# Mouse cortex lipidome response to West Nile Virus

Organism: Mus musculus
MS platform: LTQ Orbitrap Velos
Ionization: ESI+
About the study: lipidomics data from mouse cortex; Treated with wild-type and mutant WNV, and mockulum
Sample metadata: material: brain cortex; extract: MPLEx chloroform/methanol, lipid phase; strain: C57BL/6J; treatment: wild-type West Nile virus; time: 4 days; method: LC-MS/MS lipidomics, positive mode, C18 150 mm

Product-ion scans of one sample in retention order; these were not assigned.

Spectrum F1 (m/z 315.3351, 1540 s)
strong (>30%): 297.1766 187.1601
medium (5-30%): 298.0667 295.1063 287.1781 273.0031 271.0784 269.1974 255.1482 245.1899 243.1001 241.1079 234.0444 230.9867 213.1170 133.1119 123.1260 117.0848

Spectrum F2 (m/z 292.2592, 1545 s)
strong (>30%): 275.1477 274.2489 257.2299
medium (5-30%): 273.3214 236.2362 229.2691 222.0446 208.1579 207.0197 194.1506 191.0739 187.0906 184.1571 177.2274 163.1391 95.0486
weak (<5%): 173.0942 135.0894

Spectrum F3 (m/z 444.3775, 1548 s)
strong (>30%): 427.3610 426.1808 399.3077 381.3279
medium (5-30%): 435.7430 401.3516 400.1943 384.1467 359.9308 347.3087 327.2715 326.2256 285.2258 282.1745 235.1369 195.2323 176.9742 125.1281

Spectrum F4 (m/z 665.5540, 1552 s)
strong (>30%): 609.3405 525.1506
medium (5-30%): 647.4745 622.6680 604.5465 595.4193 583.2587 580.5297 520.5330 508.3724 497.5868 463.4883 294.2583
weak (<5%): 628.4307 618.6436 563.1420 477.3556 469.2635

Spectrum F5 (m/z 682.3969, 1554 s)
strong (>30%): 637.3403 581.2785
medium (5-30%): 525.2163 353.1868
weak (<5%): 297.1242

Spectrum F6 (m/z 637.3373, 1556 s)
strong (>30%): 637.3411 581.2819 353.1867
medium (5-30%): 581.1979 525.2210 297.1243 241.0617 165.0307
weak (<5%): 525.1534 469.1555 393.0851 239.0824 229.0980

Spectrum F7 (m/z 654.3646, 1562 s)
strong (>30%): 636.4327 611.3253 598.3857 596.8607 595.2745 592.7274 573.4684 569.4323 484.4984 466.7186 447.2014 416.4454 369.1660 330.2102 260.1231
medium (5-30%): 635.6147 593.6248 511.1969

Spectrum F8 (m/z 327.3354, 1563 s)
strong (>30%): 309.1265 281.2237 250.9904
medium (5-30%): 299.2972 291.2819 255.2373 253.1406 177.1570 174.9608 111.0227
weak (<5%): 285.0279 282.3537 268.2041 267.3055 257.3176 203.1763 197.0291 157.1013

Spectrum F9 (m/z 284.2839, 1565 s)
strong (>30%): 267.1908 266.1944 249.1934 248.1848
medium (5-30%): 247.1689
weak (<5%): 227.2708 213.1550 200.1204 199.1941 185.0737 178.1694 164.1533 156.0692 151.1308 150.1113 143.1623 137.0119 128.0311

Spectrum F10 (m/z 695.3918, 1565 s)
strong (>30%): 637.3392 581.2783
medium (5-30%): 353.1860 292.2267 184.0731 117.0904
weak (<5%): 525.2220 464.5074 428.1430 350.8556 282.0638 275.1995 219.8267 198.9578 175.1306 133.0869 115.0739 101.0316

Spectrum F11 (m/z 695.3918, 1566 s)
strong (>30%): 637.4305
medium (5-30%): 677.4658 676.6533 635.1107 547.4470 508.5894 506.3624 489.7812 465.2335 456.2370 439.1982 437.2755 429.1061 428.2354 385.0972 341.2348 339.4150 327.1764

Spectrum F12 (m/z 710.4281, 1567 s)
strong (>30%): 637.3399 581.2770 353.1866
medium (5-30%): 525.2158 297.1234 241.0623 189.1267 184.0734 171.1157 165.0308 121.0642
weak (<5%): 213.1258 164.9192 145.1007 143.0852 129.0698 123.0801 95.0857

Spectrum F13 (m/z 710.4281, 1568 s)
strong (>30%): 637.3384
medium (5-30%): 710.4303
weak (<5%): 691.4119 625.4286 612.5535 581.3820 569.4147

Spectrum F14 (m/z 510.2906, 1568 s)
strong (>30%): 510.2910 449.2387 167.9791
weak (<5%): 467.2483

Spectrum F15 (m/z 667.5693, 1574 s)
strong (>30%): 649.3942 623.5338
medium (5-30%): 635.4453 609.4739 607.2402 582.0725 580.5016 569.7580 512.4441 500.5167 485.3553 409.2787 384.6768 383.1006 381.3801 310.9758 299.1161 292.2204

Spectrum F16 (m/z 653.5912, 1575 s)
strong (>30%): 635.5314 597.3742 316.3142 298.2129
medium (5-30%): 636.4584 621.6045 608.9855 601.8935 595.8650 594.3898 593.0768 555.5218 544.0400 510.2828 461.3561 341.3601 313.2686 281.2026

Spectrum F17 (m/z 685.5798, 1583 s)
strong (>30%): 667.5170 640.5375 430.2455 429.1204
medium (5-30%): 668.4262 658.4750 641.8016 629.3680 625.4668 622.7274 587.3666 564.6084 544.5693 417.2325 355.1855 340.9403 227.2571 207.0219

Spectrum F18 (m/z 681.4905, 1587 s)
strong (>30%): 673.0435 663.5125 605.5087 584.0271
medium (5-30%): 638.3751 637.5682 594.6464 588.1669 565.3447 540.4707 493.2317 465.2087 402.3732 399.1450 378.2816 377.1899 341.4079 173.1716

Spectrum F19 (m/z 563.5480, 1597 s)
strong (>30%): 282.2434
medium (5-30%): 546.4877 545.4948 535.0468 503.4506 478.1891 422.3672 335.3531
weak (<5%): 518.4643 507.2797 505.3112 500.4284 489.1620 485.3994 431.4533 334.2072 294.6825 195.0309

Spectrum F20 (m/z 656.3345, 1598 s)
strong (>30%): 639.3266
medium (5-30%): 638.4024
weak (<5%): 648.0833 613.3229 558.6166 515.3732 415.3062 317.9341

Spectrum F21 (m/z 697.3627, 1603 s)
strong (>30%): 637.3673 599.4994
medium (5-30%): 679.6107 653.4615 638.4758 612.9561 598.8452 577.6436
weak (<5%): 684.2896 655.4049 654.3179 634.3592 625.4319 612.2627 585.5707 574.3089 556.4830 440.0324

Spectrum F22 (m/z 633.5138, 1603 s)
strong (>30%): 633.5162 220.1298 194.1142
medium (5-30%): 336.2494 320.2549 318.2389 208.1301
weak (<5%): 323.2272 222.1454 206.1147 109.1008 95.0853

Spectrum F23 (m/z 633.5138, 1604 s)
strong (>30%): 533.3520 492.5193 481.9218 387.2158 355.1541 352.2578 349.3025 319.2960 310.0820 266.9673 265.3140
medium (5-30%): 619.3376 591.5649 589.5340 561.3610 518.5425 394.1530 336.3307

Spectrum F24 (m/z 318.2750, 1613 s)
strong (>30%): 301.2427 300.2540 299.2338 232.9904
medium (5-30%): 291.0496 282.1847 276.0589 273.2716 272.2617 255.2863 218.1744 208.9254 191.1650 174.9420 160.9353 157.1725 154.0943 123.1035

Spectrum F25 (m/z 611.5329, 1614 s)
strong (>30%): 593.5463 527.2795 513.5741 483.9543
medium (5-30%): 581.3730 579.3710 566.9909 566.2815 555.2181 554.0577 530.2717 463.4335 429.2940 416.4894 408.4573 298.9674 298.1952 271.1004

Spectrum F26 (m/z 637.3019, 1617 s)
strong (>30%): 637.3098 581.2505
medium (5-30%): 628.9426 393.0544
weak (<5%): 629.6692 525.2513 502.9425 469.1527 449.2009 413.0305 336.9540

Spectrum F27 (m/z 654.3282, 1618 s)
strong (>30%): 611.6180 599.4055 595.2290 581.5228 543.2795 539.4602 341.2742 281.2690
medium (5-30%): 638.5413 636.4605 613.3772 598.2230 414.1263 322.3536 317.2712 303.3658 279.2589 245.2042

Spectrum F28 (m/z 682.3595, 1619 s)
strong (>30%): 638.3022 582.2421
medium (5-30%): 637.3003 581.2320 526.1829 154.1987 133.0853
weak (<5%): 678.0718 453.8733 442.5344 406.4962 327.9737 301.0168 289.9876 227.1339 197.0300 128.9519 123.0739

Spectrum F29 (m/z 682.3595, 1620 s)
strong (>30%): 665.3867 638.3363
medium (5-30%): 673.7010 666.2764 647.5183 645.5311 637.3378 627.6488 623.8471 609.2646 584.6223 546.2161 543.3416 542.5374 541.0388 538.3434 498.0464 415.1680

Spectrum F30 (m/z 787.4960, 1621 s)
strong (>30%): 787.5044 769.5282
medium (5-30%): 770.5636 702.9902 689.5261 646.5512 549.4282 548.3966 311.2761
weak (<5%): 729.3792 524.1494 521.0338 503.2237 474.3926 367.0325 363.1002 219.1994 184.1193

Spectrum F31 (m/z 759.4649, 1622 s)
strong (>30%): 630.2131 524.2675 468.2417
medium (5-30%): 742.4236 741.4565 686.2712 605.4790 574.4726 219.1137 217.0898
weak (<5%): 701.5385 628.7945 504.1549 282.0862 281.0769

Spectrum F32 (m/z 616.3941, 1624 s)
strong (>30%): 607.4390 392.3609
medium (5-30%): 598.3677 386.2281 336.3052 334.3283 318.2282 273.0116

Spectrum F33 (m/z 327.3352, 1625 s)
strong (>30%): 281.2065 250.9610
medium (5-30%): 309.2696 285.3362 283.0135 271.2511 255.1242 253.2555 235.1799 174.9485
weak (<5%): 310.2697 299.0053 292.2501 291.1844 282.1859 123.0472 111.0735 109.1475

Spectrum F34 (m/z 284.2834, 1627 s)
strong (>30%): 267.1966 266.2208 249.1842 248.1815
medium (5-30%): 247.1946 213.1510
weak (<5%): 228.2763 227.1636 214.1744 199.1651 185.0977 171.1938 165.1446 164.1577 157.1335 151.0884 150.1609 137.1414

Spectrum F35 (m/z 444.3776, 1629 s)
strong (>30%): 426.2506 399.3608 381.1317
medium (5-30%): 427.2262 412.2793 403.1832 400.3810 384.3777 373.8134 363.3959 362.6742 337.3630 336.2871 311.2835 307.1963 283.2982 265.2406 220.1175

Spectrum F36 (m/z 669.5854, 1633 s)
strong (>30%): 652.5302 651.4224 613.3493 611.5370
medium (5-30%): 633.5310 626.4962 625.7666 571.6432 562.2541 515.1152 509.5328 496.4092 469.3906 377.3899 315.1800 298.2182 296.2205 295.2326

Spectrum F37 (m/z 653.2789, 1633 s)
strong (>30%): 653.2799 597.2181 541.1558
medium (5-30%): 409.0622 329.0960
weak (<5%): 385.1586

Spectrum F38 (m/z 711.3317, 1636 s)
strong (>30%): 693.7584 692.3345 668.7076 667.4332 652.3246 649.5320 629.5723 626.2535 613.4521 612.6622 590.5709 540.0039 535.4988 413.1514
medium (5-30%): 623.9988 489.3207 414.3355 300.1181

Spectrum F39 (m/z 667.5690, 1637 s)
strong (>30%): 631.9494 611.3116 607.2828 526.4141 507.8594 390.1203 355.1965 309.2008
medium (5-30%): 631.2913 612.4526 610.1489 609.4736 582.1453 535.6281 506.3013 405.1589 328.1328 327.1635

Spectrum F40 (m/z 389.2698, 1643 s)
strong (>30%): 372.2326 306.1882
medium (5-30%): 206.0072 170.1102
weak (<5%): 371.2691 250.2783 186.1942 184.2072

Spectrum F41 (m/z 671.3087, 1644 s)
strong (>30%): 612.5314
medium (5-30%): 662.4451 653.7047 627.2180 625.5963 609.2816 607.5173 588.6334 585.7283 572.5419 565.2958 529.3851 461.3278 356.3447 349.2809 341.3434 299.2773 298.3094

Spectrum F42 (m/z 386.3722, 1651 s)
strong (>30%): 368.3996 301.1420
medium (5-30%): 371.0994 369.3695 341.3828 330.2847 328.0251 302.3467 297.3530 272.2587 267.0415 236.2777 230.1448 217.9814 216.1200 212.1820 187.1528 173.0897

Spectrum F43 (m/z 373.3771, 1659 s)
strong (>30%): 357.1362
medium (5-30%): 298.1278 187.0958 128.9539 111.0436
weak (<5%): 371.2663 353.8505 292.8444 278.2101 267.8559 257.1909 246.9624 138.1014 135.0379 131.1689 125.9627

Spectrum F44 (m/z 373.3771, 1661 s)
strong (>30%): 357.1183 355.1549 317.1240 187.0998 134.9798
medium (5-30%): 328.9629 315.0630 312.2693 301.3222 299.2517 288.3172 282.2876 242.2543 230.0323 225.1201 223.0106 168.9204 137.1022

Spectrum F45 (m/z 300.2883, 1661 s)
strong (>30%): 99.9284

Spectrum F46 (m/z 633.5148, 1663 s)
strong (>30%): 633.5156 220.1300 206.1143 194.1144
medium (5-30%): 337.2444 336.2495 320.2552 318.2394 224.1248 165.1117
weak (<5%): 95.0854

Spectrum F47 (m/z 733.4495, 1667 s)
strong (>30%): 724.0421 715.4941 714.6226 703.1570 677.2466 675.1254 672.2926 635.4412
medium (5-30%): 716.8215 697.0038 690.3944 649.6044 648.0897 645.5426 592.4116 573.3275 531.2732 281.1682

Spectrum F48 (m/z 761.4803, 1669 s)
strong (>30%): 716.4398 698.3999
medium (5-30%): 660.3633 548.1781 410.1081 207.0734
weak (<5%): 743.5387 715.5369 642.3907 604.3478 508.2830 219.0970 184.0106

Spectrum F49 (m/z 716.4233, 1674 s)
strong (>30%): 660.4010 548.0837 410.1078 207.0708
medium (5-30%): 604.3381 508.2805 285.1520 191.1670
weak (<5%): 698.4186 697.4109 673.6434 659.3215 618.3972 510.3070 466.2810 151.0620

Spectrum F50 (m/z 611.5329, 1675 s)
strong (>30%): 611.5331 356.0693 355.0684
medium (5-30%): 416.0339 401.9848 357.0644 300.0579 299.0592 296.2581 286.0086 285.0087 281.0489 279.2312 239.0939 222.0829 221.0829 149.0442 128.1426

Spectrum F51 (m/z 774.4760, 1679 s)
strong (>30%): 756.5811
medium (5-30%): 731.4138 730.4501 724.4442 718.2583 714.1293 711.6326 676.4230 674.4276 651.5563 633.5010 631.5876 496.4388 462.1667 183.9878
weak (<5%): 765.6694 764.1082 742.7950

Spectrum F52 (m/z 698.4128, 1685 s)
strong (>30%): 311.2931 191.1421
medium (5-30%): 653.3582 597.2975 355.1924 354.1886 353.1859 163.1474 149.0952 135.0798
weak (<5%): 596.2935 541.2359 225.0416 221.0834 165.0303 149.0433

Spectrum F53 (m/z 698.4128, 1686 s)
strong (>30%): 653.3989 642.2915 600.5914 508.2747
medium (5-30%): 681.4839 680.4781 655.4688 652.7407 643.2713 613.3754 599.5370 586.2237 452.2683
weak (<5%): 654.3087 639.6924 549.4634 375.0481 311.2802

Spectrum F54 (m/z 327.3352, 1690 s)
strong (>30%): 250.8974
medium (5-30%): 309.1730 281.1801 267.1043 249.3057 174.9713
weak (<5%): 310.2290 299.0297 295.3166 291.2454 282.1675 271.1773 265.2261 255.2478 253.2011 221.2132 133.1405 113.0305

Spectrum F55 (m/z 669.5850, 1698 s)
strong (>30%): 611.5876
medium (5-30%): 652.2297 651.3658 641.5585 613.2433 584.0156 571.6684 553.0883 528.6148 481.5285 393.3750 392.3963 377.9259 354.1818 332.3136 298.2567 280.3229 172.1741

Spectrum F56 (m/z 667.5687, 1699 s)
strong (>30%): 650.3557 649.2747 609.5928
medium (5-30%): 635.6443 624.5778 619.4423 582.2640 570.5902 526.3579 465.2458 457.3677 423.1637 401.1642 342.3862 341.3309 270.1905 242.1026 188.0489

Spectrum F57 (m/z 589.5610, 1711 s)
strong (>30%): 306.1971
medium (5-30%): 589.5651 571.4601
weak (<5%): 572.3925 553.6674 504.7261 491.4075 307.1371

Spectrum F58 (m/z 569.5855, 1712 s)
strong (>30%): 286.3000 285.2975 284.2938
medium (5-30%): 393.2645 230.9771 173.0562
weak (<5%): 179.9868 90.0868

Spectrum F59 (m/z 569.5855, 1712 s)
strong (>30%): 286.2083 285.2426 284.2602

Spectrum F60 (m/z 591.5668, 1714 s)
strong (>30%): 574.4524 573.5243
medium (5-30%): 582.4482 559.3379 556.4874 533.8177 531.4050 505.9680 465.5214 422.4872 312.3661 308.3042 307.2373 306.3474
weak (<5%): 564.4678 546.9860 487.3386 277.1083

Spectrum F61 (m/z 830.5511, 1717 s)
strong (>30%): 830.5444 812.5673
medium (5-30%): 794.6367 496.3771 362.2505 184.0133
weak (<5%): 813.3323 771.4017 689.5542 650.5787 634.4674 478.4447

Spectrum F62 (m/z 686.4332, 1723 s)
strong (>30%): 623.4407 545.4738
medium (5-30%): 673.2972 669.5225 668.5507 664.1868 656.2245 643.3040 628.3745 626.5312 601.1588 589.4636 501.4747 496.4577 421.3654 417.2564 403.2004 402.2209

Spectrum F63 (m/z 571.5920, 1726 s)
strong (>30%): 554.4126 487.2473 486.1259
medium (5-30%): 553.2607 530.3508 517.4792 479.4362 449.0002 445.2940 415.3839 351.2823 341.3863 320.1230 306.3001 290.3097 286.1976 269.3345 231.0291

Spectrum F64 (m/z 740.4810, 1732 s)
strong (>30%): 723.6826 722.3717 721.5760 697.3595 654.6875 642.4993 641.7284 599.4132 320.0593 184.1576
medium (5-30%): 724.4380 707.6366 690.2933 658.4851 580.4825 562.5015 522.3827 456.3841

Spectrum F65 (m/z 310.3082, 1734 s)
strong (>30%): 293.3405
medium (5-30%): 292.1860 226.2515 156.0063 95.0920

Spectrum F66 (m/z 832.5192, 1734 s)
strong (>30%): 184.0727
medium (5-30%): 341.3036 186.0772 185.0764
weak (<5%): 395.3141 315.1941 310.3083 124.9996

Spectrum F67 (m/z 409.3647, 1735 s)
strong (>30%): 409.3697 355.3192 337.3088 319.2986 309.3141 111.1166 97.1009
medium (5-30%): 391.3574 301.2878 291.3039 149.1320 137.1318 135.1163 125.1321 123.1164 121.1009 109.1009 95.0853

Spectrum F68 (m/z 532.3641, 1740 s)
strong (>30%): 489.2934 431.2333 375.1709
medium (5-30%): 487.2957 471.2836 369.3346 213.1234 128.9536
weak (<5%): 452.7431 446.8571 381.7047 319.1128 284.2895 260.2290 254.2441 195.0018 191.1419 110.0596

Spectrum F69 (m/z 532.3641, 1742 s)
strong (>30%): 489.2756 487.2977 471.3021
medium (5-30%): 514.5479 487.8981 431.2401 375.1746
weak (<5%): 515.4738 489.9720 486.3851 472.3527 447.5021 427.3156 403.2801 249.0208 208.0315

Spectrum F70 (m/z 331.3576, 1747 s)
strong (>30%): 128.9532 98.9839
medium (5-30%): 328.7271 314.2835 181.2164 176.9876 167.9944 108.0440

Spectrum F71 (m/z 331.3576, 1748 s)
strong (>30%): 255.0185 252.9044
medium (5-30%): 313.2849 303.2007 295.2739 289.2915 285.2804 273.1762 270.1703 261.2298 259.0334 233.9190 233.1832 222.8568 211.0899 210.2382 203.0777 177.0180

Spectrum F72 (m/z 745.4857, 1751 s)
strong (>30%): 700.3879 644.3455 588.2626 555.2697 532.0806 191.0222
medium (5-30%): 745.4905 727.5034 647.4575 643.7150 554.3298 508.3508 410.0795
weak (<5%): 726.6599 660.2043 556.2678 530.9808 325.2441

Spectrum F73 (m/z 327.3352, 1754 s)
strong (>30%): 174.9918 98.9839
medium (5-30%): 233.0358 173.8698 164.9202 109.1006 97.1018
weak (<5%): 289.9227 191.1876 154.1703

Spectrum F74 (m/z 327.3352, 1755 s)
strong (>30%): 250.9206
medium (5-30%): 309.2241 299.1847 281.2876 267.1837 255.2202 183.1572 131.0569 113.1168
weak (<5%): 318.6927 310.2900 295.2897 273.1963 263.3174 253.2345 241.8308 213.1620 175.0878
